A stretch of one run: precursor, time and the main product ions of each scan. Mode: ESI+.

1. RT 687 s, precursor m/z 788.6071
Product m/z: 184.074,185.076,369.353,729.482,770.664,788.614
Rel. Int.: 18,2,14,1,1,100

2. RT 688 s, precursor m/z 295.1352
Product m/z: 116.968,134.978,195.036,237.083,295.133
Rel. Int.: 41,6,80,100,5

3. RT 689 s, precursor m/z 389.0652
Product m/z: 116.968,134.979,195.036,371.055,389.065
Rel. Int.: 28,3,100,20,7

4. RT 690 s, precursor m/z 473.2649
Product m/z: 59.063,116.968,134.976,195.036,237.083,279.095,388.194,412.963,413.029,473.262
Rel. Int.: 15,15,3,91,100,16,3,3,3,84

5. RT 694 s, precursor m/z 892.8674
Product m/z: 577.519,593.586,605.536,619.601,621.620,647.630,857.705,875.726,875.858,892.865
Rel. Int.: 13,54,6,95,31,20,11,6,14,100

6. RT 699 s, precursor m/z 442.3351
Product m/z: 59.052,117.094,175.133,217.021,382.189,384.241,406.202,425.318,425.402,442.339
Rel. Int.: 12,15,6,7,6,27,8,85,9,100

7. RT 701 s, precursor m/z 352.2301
Product m/z: 115.076,195.036,208.874,232.984,274.939,293.002,310.979,334.159,335.227,352.235
Rel. Int.: 12,16,13,28,17,20,100,10,33,76

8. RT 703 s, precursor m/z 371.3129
Product m/z: 59.063,116.968,195.036,268.263,268.952,310.979,310.998,329.008,353.042,354.379
Rel. Int.: 28,46,100,15,9,11,18,29,8,7

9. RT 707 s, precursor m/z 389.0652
Product m/z: 116.968,134.978,195.036,371.055,389.065
Rel. Int.: 26,4,100,19,7

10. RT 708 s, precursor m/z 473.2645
Product m/z: 59.063,116.968,134.979,195.036,217.018,237.084,279.096,412.967,413.329,473.266
Rel. Int.: 14,17,5,100,3,99,18,4,5,90

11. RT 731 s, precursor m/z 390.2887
Product m/z: 116.968,117.971,134.979,195.036,196.039,354.265,355.286,372.058,373.308,390.292
Rel. Int.: 41,15,5,99,100,12,8,41,6,7

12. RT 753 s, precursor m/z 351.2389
Product m/z: 186.994,205.157,223.170,232.983,268.998,293.007,298.202,316.215,334.223,351.242
Rel. Int.: 25,18,31,17,39,18,88,57,100,40

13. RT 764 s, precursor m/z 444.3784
Product m/z: 59.063,217.015,250.177,315.185,384.207,409.362,427.307,427.376,427.406,444.378
Rel. Int.: 58,13,26,25,13,16,44,19,13,100

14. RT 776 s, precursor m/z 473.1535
Product m/z: 59.063,116.968,134.979,195.036,217.015,237.083,279.094,388.210,412.961,473.158
Rel. Int.: 15,17,3,94,2,100,20,4,7,18

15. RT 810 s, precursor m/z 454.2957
Product m/z: 101.060,217.017,217.144,218.020,259.066,260.068,409.277,413.267,437.272,437.425
Rel. Int.: 23,32,7,18,59,100,5,43,5,7

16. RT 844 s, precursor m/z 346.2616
Product m/z: 59.063,75.028,98.985,286.220,310.238,328.247,328.266,329.004,329.083,329.212
Rel. Int.: 20,21,18,100,48,40,21,28,22,16

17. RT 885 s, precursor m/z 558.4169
Product m/z: 117.090,175.134,233.177,291.212,475.025,498.139,498.230,523.482,541.397,558.420
Rel. Int.: 6,9,6,5,5,5,4,8,37,100

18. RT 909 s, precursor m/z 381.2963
Product m/z: 195.036,217.019,238.999,260.958,303.974,320.959,321.003,328.238,364.258,381.299
Rel. Int.: 7,5,100,5,9,11,77,10,12,55

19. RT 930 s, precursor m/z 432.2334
Product m/z: 116.968,119.086,135.080,195.036,196.039,237.082,238.086,281.138,372.167,415.213
Rel. Int.: 21,44,21,65,47,66,98,9,5,100

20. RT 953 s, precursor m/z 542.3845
Product m/z: 101.060,217.144,225.003,253.043,275.182,422.178,507.336,525.357,525.486,542.387
Rel. Int.: 11,2,4,2,4,4,23,21,8,100

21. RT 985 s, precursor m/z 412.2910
Product m/z: 87.045,195.036,217.017,218.021,232.982,293.006,310.976,352.042,371.163,395.260
Rel. Int.: 8,10,100,100,15,20,15,13,8,37

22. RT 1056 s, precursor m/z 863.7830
Product m/z: 59.063,563.498,564.501,575.504,781.560,863.776
Rel. Int.: 5,5,12,2,4,100

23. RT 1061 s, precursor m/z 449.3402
Product m/z: 59.063,195.034,196.040,197.039,232.990,238.996,254.970,255.199,414.302,449.339
Rel. Int.: 69,26,8,6,8,8,12,8,9,100

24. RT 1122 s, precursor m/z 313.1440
Product m/z: 65.040,91.056,118.087,119.090,149.023,205.084,313.141
Rel. Int.: 4,83,11,9,100,27,36

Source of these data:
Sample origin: Homo sapiens
Time: baseline
Method: positive mode
Treatment: before aromatase inhibitor therapy
Clinical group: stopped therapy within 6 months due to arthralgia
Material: serum
Project: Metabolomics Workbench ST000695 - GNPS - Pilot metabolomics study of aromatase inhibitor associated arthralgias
